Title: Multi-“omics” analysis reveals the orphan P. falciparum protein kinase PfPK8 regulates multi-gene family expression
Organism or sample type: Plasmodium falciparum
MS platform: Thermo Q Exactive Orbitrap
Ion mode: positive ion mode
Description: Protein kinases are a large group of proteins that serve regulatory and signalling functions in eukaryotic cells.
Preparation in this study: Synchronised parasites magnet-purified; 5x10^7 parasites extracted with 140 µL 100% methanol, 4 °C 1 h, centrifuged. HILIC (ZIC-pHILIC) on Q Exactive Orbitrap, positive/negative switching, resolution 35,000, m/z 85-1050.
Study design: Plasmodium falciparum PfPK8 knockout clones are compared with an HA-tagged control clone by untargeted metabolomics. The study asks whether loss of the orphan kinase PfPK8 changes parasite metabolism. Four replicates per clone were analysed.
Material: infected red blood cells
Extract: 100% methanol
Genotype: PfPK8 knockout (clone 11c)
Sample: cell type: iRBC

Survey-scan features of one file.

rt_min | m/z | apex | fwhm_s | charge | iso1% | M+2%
19.77 | 340.315 | 2.7e5 | 12 | 2 | 43 | -
19.77 | 453.276 | 1.9e5 | 18 | - | - | -
19.79 | 526.873 | 1.1e5 | 12 | - | - | -
19.79 | 244.174 | 1.1e5 | 42 | - | - | -
19.87 | 223.096 | 3.5e5 | 411 | - | - | -
19.87 | 104.071 | 3.4e5 | 116 | - | - | -
19.87 | 307.213 | 1.4e5 | 9 | - | - | -
19.87 | 313.248 | 1.3e5 | 40 | - | - | -
19.89 | 244.154 | 2.6e5 | 395 | - | - | -
19.89 | 340.191 | 1.3e5 | 15 | 2 | 41 | -
19.89 | 347.249 | 1.3e5 | 44 | - | - | -
19.90 | 340.304 | 4.3e5 | 4 | 2 | 45 | -
19.90 | 453.412 | 1.6e5 | 5 | - | - | -
19.90 | 453.290 | 1.1e5 | 7 | - | - | -
19.95 | 340.315 | 2.0e5 | 7 | - | - | -
19.95 | 144.048 | 1.8e5 | 33 | - | - | -
19.97 | 122.071 | 4.7e5 | 35 | - | - | -
19.98 | 217.068 | 3.6e5 | 231 | 1 | 7 | -
19.98 | 348.757 | 1.0e5 | 9 | - | - | -
20.00 | 267.107 | 2.3e5 | 33 | - | - | -
20.02 | 340.204 | 2.6e5 | 13 | 2 | 43 | -
20.10 | 266.115 | 7.9e5 | 36 | - | - | -
20.12 | 221.176 | 1.1e5 | 9 | - | - | -
20.20 | 340.216 | 3.4e5 | 5 | 2 | 41 | -
20.20 | 151.096 | 2.8e5 | 542 | - | - | -
20.20 | 300.706 | 1.1e5 | 34 | - | - | -
20.27 | 120.966 | 1.2e5 | 14 | - | - | -
20.27 | 105.029 | 1.1e5 | 5 | - | - | -
20.32 | 526.874 | 1.2e5 | 12 | - | - | -
20.33 | 340.216 | 3.4e5 | 7 | - | - | -
20.33 | 340.225 | 2.9e5 | 17 | - | - | -
20.43 | 442.326 | 1.0e5 | 56 | - | - | -
20.45 | 340.215 | 3.5e5 | 6 | - | - | -
20.48 | 340.204 | 2.1e5 | 14 | - | - | -
20.48 | 348.757 | 1.2e5 | 29 | - | - | -
20.50 | 349.766 | 1.1e5 | 49 | - | - | -
20.55 | 134.118 | 1.3e5 | 15 | - | - | -
20.57 | 340.225 | 2.7e5 | 4 | - | - | -
20.57 | 340.805 | 1.8e5 | 25 | - | - | -
20.57 | 389.254 | 1.0e5 | 130 | - | - | -
20.75 | 299.711 | 3.0e5 | 127 | - | - | -
20.77 | 186.136 | 1.4e5 | 13 | - | - | -
20.82 | 340.215 | 4.1e5 | 12 | 2 | 42 | -
20.82 | 340.315 | 2.3e5 | 12 | 2 | 44 | -
20.82 | 453.276 | 1.3e5 | 20 | - | - | -
20.84 | 100.076 | 9.4e5 | 66 | - | - | -
20.84 | 166.050 | 4.8e5 | 440 | - | - | -
20.84 | 245.149 | 1.9e5 | 149 | - | - | -
20.84 | 167.034 | 1.9e5 | 153 | - | - | -
20.84 | 114.055 | 1.7e5 | 65 | - | - | -
20.84 | 100.112 | 1.7e5 | 14 | - | - | -
20.84 | 351.250 | 1.3e5 | 29 | - | - | -
20.84 | 358.233 | 1.2e5 | 158 | - | - | -
20.84 | 302.565 | 1.2e5 | 41 | 3 | 61 | -
20.85 | 340.327 | 1.1e5 | 37 | - | - | -
20.87 | 340.203 | 1.7e5 | 6 | - | - | -
20.87 | 340.805 | 1.3e5 | 17 | - | - | -
20.91 | 120.966 | 1.4e5 | 7 | - | - | -
21.01 | 340.225 | 2.8e5 | 11 | - | - | -
21.01 | 340.304 | 2.6e5 | 9 | - | - | -
21.03 | 100.076 | 8.6e5 | 10 | - | - | -
21.03 | 369.249 | 6.2e5 | 15 | 1 | 20 | -
21.04 | 185.129 | 3.4e5 | 16 | - | - | -
21.12 | 105.029 | 1.3e5 | 23 | - | - | -
21.13 | 179.128 | 9.4e5 | 13 | 2 | 18 | -
21.13 | 340.216 | 4.1e5 | 9 | 2 | 43 | -
21.13 | 331.148 | 2.5e5 | 30 | 1 | 12 | -
21.13 | 300.202 | 2.4e5 | 79 | - | - | -
21.13 | 340.314 | 2.4e5 | 7 | - | - | -
21.16 | 175.144 | 8.1e5 | 12 | - | - | -
21.25 | 257.933 | 1.8e5 | 9 | - | - | -
21.40 | 100.112 | 1.2e5 | 14 | - | - | -
21.42 | 122.006 | 1.2e5 | 146 | - | - | -
21.44 | 340.216 | 2.7e5 | 7 | - | - | -
21.49 | 298.187 | 1.2e5 | 18 | - | - | -
21.51 | 189.178 | 1.3e5 | 16 | - | - | -
21.58 | 340.224 | 2.1e5 | 8 | - | - | -
21.68 | 123.040 | 4.0e5 | 269 | - | - | -
21.81 | 340.315 | 1.2e5 | 5 | - | - | -
21.81 | 100.112 | 1.1e5 | 17 | - | - | -
21.89 | 246.181 | 8.4e5 | 11 | 1 | 12 | -
21.91 | 97.991 | 1.4e5 | 146 | - | - | -
21.96 | 146.165 | 2.0e5 | 228 | - | - | -
22.00 | 116.071 | 1.2e6 | 15 | 1 | 5 | -
22.00 | 155.079 | 2.0e5 | 13 | 1 | 5 | -
22.01 | 115.087 | 3.1e5 | 14 | 1 | 7 | -
22.03 | 134.100 | 1.9e5 | 14 | - | - | -
22.07 | 252.163 | 3.7e5 | 11 | 2 | 25 | -
22.10 | 141.051 | 1.1e5 | 85 | - | - | -
22.15 | 161.128 | 2.9e5 | 12 | - | - | -
22.17 | 340.304 | 1.4e5 | 9 | - | - | -
22.24 | 340.216 | 1.7e5 | 13 | 2 | 39 | -
22.24 | 340.224 | 1.2e5 | 14 | - | - | -
22.35 | 189.135 | 2.1e5 | 14 | - | - | -
22.51 | 255.097 | 1.9e5 | 24 | 1 | 12 | -
22.56 | 267.060 | 1.1e5 | 27 | - | - | -
22.66 | 147.125 | 6.6e5 | 7 | - | - | -
22.66 | 147.097 | 4.1e5 | 9 | 1 | 3 | -
22.66 | 315.201 | 3.8e5 | 13 | 1 | 11 | -
22.66 | 148.110 | 2.5e5 | 14 | - | - | -
22.66 | 331.165 | 1.7e5 | 13 | 1 | 17 | -
22.66 | 130.096 | 1.3e5 | 8 | - | - | -
22.68 | 315.187 | 3.8e5 | 13 | 1 | 35 | 17
22.68 | 461.293 | 2.1e5 | 10 | 1 | 37 | 28
22.68 | 477.271 | 1.6e5 | 11 | 1 | 23 | -
22.68 | 413.166 | 1.4e5 | 15 | 1 | 29 | -
22.68 | 483.275 | 1.2e5 | 11 | 1 | 39 | 13
22.68 | 358.201 | 1.2e5 | 17 | - | - | -
22.68 | 340.304 | 1.1e5 | 24 | - | - | -
22.70 | 191.102 | 3.1e5 | 14 | - | - | -
22.70 | 129.102 | 3.1e5 | 14 | 1 | 6 | -
22.70 | 391.185 | 2.2e5 | 15 | 1 | 15 | -
22.70 | 337.169 | 1.5e5 | 16 | - | - | -
22.70 | 226.086 | 1.3e5 | 22 | - | - | -
22.72 | 170.098 | 1.5e5 | 18 | - | - | -
22.73 | 147.125 | 6.1e5 | 4 | 1 | 7 | -
22.73 | 147.103 | 4.4e5 | 10 | - | - | -
22.73 | 147.093 | 1.3e5 | 14 | - | - | -
22.75 | 185.069 | 3.9e5 | 20 | 1 | 9 | -
22.75 | 191.077 | 2.5e5 | 24 | - | - | -
22.76 | 210.109 | 3.1e5 | 22 | - | - | -
22.76 | 147.130 | 2.1e5 | 14 | - | - | -
22.78 | 147.100 | 4.2e5 | 8 | 1 | 7 | -
22.78 | 209.075 | 1.5e5 | 25 | 1 | 20 | 17
22.78 | 340.216 | 1.0e5 | 6 | 2 | 38 | -
23.01 | 205.068 | 1.2e5 | 40 | - | - | -
23.10 | 217.068 | 2.0e5 | 36 | - | - | -
23.35 | 141.051 | 1.1e5 | 44 | - | - | -
23.53 | 175.135 | 4.8e5 | 4 | - | - | -
23.60 | 175.139 | 4.4e5 | 10 | - | - | -
23.60 | 175.144 | 2.1e5 | 6 | - | - | -
23.62 | 175.103 | 8.8e5 | 5 | - | - | -
23.63 | 219.083 | 1.6e5 | 25 | - | - | -
23.65 | 197.101 | 6.8e5 | 23 | - | - | -
23.65 | 219.109 | 2.7e5 | 17 | - | - | -
23.67 | 175.106 | 7.9e5 | 8 | - | - | -
23.67 | 175.094 | 2.5e5 | 8 | - | - | -
23.67 | 213.075 | 1.7e5 | 21 | - | - | -
23.67 | 130.097 | 1.3e5 | 15 | - | - | -
23.68 | 175.113 | 6.8e5 | 6 | - | - | -
23.70 | 371.215 | 3.4e5 | 15 | 1 | 11 | -
23.70 | 523.341 | 1.3e5 | 10 | 1 | 26 | -
23.70 | 158.091 | 1.3e5 | 17 | - | - | -
23.72 | 176.116 | 5.8e5 | 20 | - | - | -
23.72 | 196.133 | 1.2e5 | 160 | - | - | -
23.75 | 238.115 | 2.6e5 | 23 | 1 | 20 | 17
23.78 | 175.090 | 1.5e5 | 13 | - | - | -
23.83 | 175.139 | 3.1e5 | 10 | 1 | 6 | -
23.83 | 175.093 | 1.5e5 | 5 | - | - | -
23.85 | 175.103 | 5.7e5 | 11 | - | - | -
25.04 | 141.051 | 1.4e5 | 115 | - | - | -
25.15 | 239.139 | 1.6e5 | 139 | 1 | 23 | -
25.17 | 104.071 | 1.6e5 | 204 | - | - | -
25.83 | 186.944 | 1.6e5 | 10 | 1 | 12 | 14
25.86 | 292.908 | 1.4e5 | 8 | 1 | 16 | -
25.86 | 358.879 | 1.0e5 | 6 | - | - | -
25.88 | 205.068 | 2.3e5 | 28 | - | - | -
25.90 | 217.068 | 2.3e5 | 111 | 1 | 10 | -
25.93 | 413.288 | 2.5e5 | 31 | - | - | -
26.00 | 413.871 | 1.3e5 | 10 | - | - | -
26.07 | 128.938 | 3.9e5 | 21 | - | - | -
26.07 | 173.079 | 1.1e5 | 25 | - | - | -
26.08 | 128.942 | 6.7e5 | 6 | - | - | -
26.12 | 526.372 | 1.1e5 | 19 | - | - | -
26.13 | 128.964 | 1.2e6 | 5 | - | - | -
26.13 | 119.085 | 1.3e5 | 4 | - | - | -
26.15 | 342.886 | 2.3e5 | 6 | - | - | -
26.15 | 550.871 | 1.3e5 | 10 | - | - | -
26.15 | 739.814 | 1.3e5 | 6 | - | - | -
26.15 | 168.970 | 1.2e5 | 6 | - | - | -
26.15 | 634.856 | 1.2e5 | 12 | - | - | -
26.15 | 1178.729 | 1.1e5 | 12 | - | - | -
26.15 | 645.811 | 1.1e5 | 14 | - | - | -
26.16 | 235.921 | 5.6e5 | 18 | - | - | -
26.16 | 444.874 | 4.6e5 | 17 | - | - | -
26.16 | 234.077 | 3.6e5 | 26 | - | - | -
26.16 | 528.889 | 2.4e5 | 18 | - | - | -
26.16 | 749.801 | 2.3e5 | 16 | - | - | -
26.16 | 487.869 | 2.1e5 | 17 | 1 | 44 | -
26.16 | 519.836 | 2.1e5 | 12 | - | - | -
26.16 | 706.339 | 2.0e5 | 16 | - | - | -
26.16 | 128.917 | 1.7e5 | 7 | - | - | -
26.16 | 425.867 | 1.7e5 | 9 | - | - | -
26.16 | 1147.728 | 1.6e5 | 15 | - | - | -
26.16 | 686.331 | 1.6e5 | 7 | 2 | 80 | -
26.16 | 969.777 | 1.5e5 | 13 | - | - | -
26.16 | 128.935 | 1.3e5 | 9 | - | - | -
26.16 | 448.850 | 1.3e5 | 11 | - | - | -
26.16 | 1169.711 | 1.3e5 | 6 | - | - | -
26.16 | 718.835 | 1.2e5 | 14 | - | - | -
26.18 | 579.865 | 1.1e6 | 15 | 1 | 12 | -
26.18 | 559.856 | 8.1e5 | 14 | - | - | -
26.18 | 466.844 | 6.3e5 | 12 | - | - | -
26.18 | 895.785 | 5.0e5 | 15 | - | - | -
26.18 | 937.776 | 4.5e5 | 15 | - | - | -
26.18 | 915.794 | 3.4e5 | 12 | - | - | -
26.18 | 422.891 | 3.3e5 | 17 | - | - | -
26.18 | 675.340 | 2.5e5 | 15 | 2 | 64 | -
26.18 | 453.892 | 2.5e5 | 7 | - | - | -
26.18 | 759.322 | 2.3e5 | 13 | - | - | -
